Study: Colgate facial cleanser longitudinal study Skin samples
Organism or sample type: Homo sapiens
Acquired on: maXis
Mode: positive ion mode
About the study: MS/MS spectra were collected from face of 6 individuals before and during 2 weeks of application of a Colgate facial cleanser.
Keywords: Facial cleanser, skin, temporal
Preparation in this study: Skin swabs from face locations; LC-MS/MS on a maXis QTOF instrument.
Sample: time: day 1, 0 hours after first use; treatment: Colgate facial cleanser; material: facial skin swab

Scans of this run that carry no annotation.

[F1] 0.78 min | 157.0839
<pre>
125.007 6%
139.073 11%
157.082 100%
</pre>

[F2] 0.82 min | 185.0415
<pre>
85.055 26%
127.093 4%
131.972 11%
153.055 19%
159.972 10%
160.961 18%
166.945 12%
167.108 9%
185.038 100%
</pre>

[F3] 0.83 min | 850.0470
<pre>
227.930 7%
228.915 7%
236.956 4%
239.125 4%
248.914 4%
270.934 6%
299.925 16%
306.981 5%
319.929 5%
339.940 4%
391.931 11%
429.956 6%
451.961 6%
543.950 8%
655.977 6%
675.978 26%
699.854 4%
808.004 100%
808.999 20%
810.009 6%
846.908 4%
850.057 31%
</pre>

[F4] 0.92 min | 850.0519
<pre>
180.969 5%
227.923 5%
297.924 5%
357.945 6%
431.950 9%
462.000 5%
526.980 4%
563.963 17%
675.991 10%
808.000 100%
809.001 24%
850.044 32%
</pre>

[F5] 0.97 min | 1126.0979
<pre>
83.918 7%
188.072 44%
189.073 13%
203.142 6%
205.096 100%
206.098 29%
209.093 5%
227.078 5%
297.178 6%
299.931 4%
362.129 5%
519.002 4%
552.032 9%
628.225 5%
791.009 6%
922.006 63%
923.005 7%
923.064 8%
944.010 8%
</pre>

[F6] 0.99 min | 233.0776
<pre>
109.094 22%
139.086 22%
164.036 21%
173.081 21%
181.948 12%
198.120 17%
215.149 13%
217.110 26%
228.975 7%
233.075 100%
</pre>

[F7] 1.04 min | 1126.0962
<pre>
188.069 29%
189.073 10%
205.096 100%
206.095 11%
922.014 19%
923.020 9%
</pre>

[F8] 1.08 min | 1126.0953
<pre>
188.070 64%
189.075 8%
205.096 100%
206.100 10%
208.060 5%
922.017 24%
923.011 6%
</pre>

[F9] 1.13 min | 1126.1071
<pre>
81.115 4%
170.057 4%
188.071 71%
189.072 13%
205.096 100%
206.102 19%
359.847 5%
677.983 14%
922.022 48%
922.089 6%
923.030 9%
998.856 4%
</pre>

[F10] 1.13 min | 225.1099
<pre>
102.056 27%
133.100 14%
137.136 12%
151.073 28%
209.148 19%
225.113 100%
</pre>

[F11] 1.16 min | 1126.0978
<pre>
188.069 64%
190.076 4%
205.097 100%
206.101 12%
922.006 30%
</pre>

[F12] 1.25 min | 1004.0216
<pre>
157.080 16%
226.108 21%
268.056 13%
417.813 5%
526.213 6%
565.971 8%
589.079 11%
650.293 7%
652.467 6%
688.991 9%
735.944 9%
943.988 100%
944.995 27%
</pre>
